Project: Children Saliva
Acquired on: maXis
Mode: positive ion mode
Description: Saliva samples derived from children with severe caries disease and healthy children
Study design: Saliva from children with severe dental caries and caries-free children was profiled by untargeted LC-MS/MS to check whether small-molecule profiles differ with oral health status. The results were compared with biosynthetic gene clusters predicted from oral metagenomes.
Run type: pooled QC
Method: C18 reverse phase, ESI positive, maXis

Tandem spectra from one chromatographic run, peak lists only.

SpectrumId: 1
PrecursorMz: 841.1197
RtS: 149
MZ: [293.0128, 294.0139, 295.0156, 301.0717, 302.0755, 303.0726, 563.0414, 571.0995, 572.1040, 573.0989]
I: [52, 6, 4, 100, 9, 7, 3, 11, 4, 4]

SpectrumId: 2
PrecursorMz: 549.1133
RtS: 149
MZ: [156.0052, 157.0140, 186.0320, 187.0131, 205.0513, 271.0359, 279.0895, 279.1387, 280.0909, 281.0863, 281.1205, 293.0157, 514.1384, 527.0007]
I: [5, 6, 11, 6, 5, 8, 100, 5, 24, 10, 5, 15, 7, 12]

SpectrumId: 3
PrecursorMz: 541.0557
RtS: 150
MZ: [108.0431, 156.0120, 172.0376, 269.0967, 271.0297, 308.9815, 326.9753, 334.2365, 361.8429, 430.7360, 442.4801, 487.9428, 499.4756, 520.9893]
I: [16, 32, 16, 10, 100, 17, 15, 9, 5, 18, 19, 10, 14, 12]

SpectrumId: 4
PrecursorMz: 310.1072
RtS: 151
MZ: [98.0886, 210.0494, 210.0872, 211.0490, 228.9521, 237.0716, 238.0517, 238.0851, 249.8885, 253.2919, 282.0757, 283.0749, 294.1292, 310.1085]
I: [3, 6, 5, 2, 2, 3, 2, 21, 4, 3, 31, 3, 4, 100]

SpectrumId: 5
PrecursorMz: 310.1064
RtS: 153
MZ: [126.0559, 156.9942, 182.0558, 210.0545, 210.0920, 211.0525, 222.0544, 238.0870, 240.0881, 248.8911, 253.1418, 282.0766, 283.0783, 310.1075]
I: [3, 4, 8, 3, 3, 4, 4, 21, 3, 3, 3, 14, 9, 100]

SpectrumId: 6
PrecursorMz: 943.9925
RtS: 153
MZ: [208.0925, 235.0529, 439.1333, 574.7684, 581.2484, 638.7617, 697.7021, 697.9644, 743.9041, 753.6580, 843.6069, 944.0005]
I: [13, 13, 4, 10, 5, 11, 12, 10, 7, 10, 4, 100]

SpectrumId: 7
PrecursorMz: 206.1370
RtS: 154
MZ: [145.9285, 175.1208, 186.9651, 206.1372]
I: [10, 16, 13, 100]

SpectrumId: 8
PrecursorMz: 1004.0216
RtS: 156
MZ: [80.9466, 83.0216, 226.1044, 256.1165, 352.9729, 483.8889, 491.9846, 659.1987, 728.7590, 829.9977, 921.4598, 943.9939, 944.9943, 945.9990]
I: [15, 14, 11, 9, 11, 8, 7, 11, 7, 8, 7, 100, 35, 7]

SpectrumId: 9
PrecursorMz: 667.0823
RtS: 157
MZ: [234.0145, 256.1151, 272.9398, 300.0556, 332.9415, 349.9649, 475.9897, 497.1299, 608.9602, 622.0294, 623.0350, 630.5989, 642.1061, 657.2750]
I: [13, 9, 10, 11, 11, 8, 8, 12, 8, 100, 11, 11, 10, 18]

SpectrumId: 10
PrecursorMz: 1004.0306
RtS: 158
MZ: [507.7139, 509.8911, 575.7733, 577.7928, 649.7438, 709.0950, 800.0289, 851.8667, 884.7399, 921.9915, 943.9911, 944.0927, 944.9886, 985.0290]
I: [4, 5, 15, 9, 9, 9, 11, 5, 8, 10, 100, 10, 21, 4]

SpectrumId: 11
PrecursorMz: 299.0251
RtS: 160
MZ: [129.9795, 148.0521, 184.0044, 185.0019, 239.2406, 252.0543, 257.2540, 259.0076, 261.7581, 266.0716, 278.8652, 281.2463, 299.0258]
I: [7, 14, 29, 7, 10, 6, 10, 5, 2, 11, 12, 6, 100]

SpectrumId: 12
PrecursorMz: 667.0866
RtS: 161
MZ: [164.9194, 228.9060, 288.9954, 354.9253, 356.9678, 375.9295, 393.9734, 458.0022, 540.0070, 558.0115, 588.1270, 596.4800, 622.0275, 623.0353]
I: [11, 8, 10, 8, 10, 10, 9, 10, 12, 10, 10, 10, 100, 29]
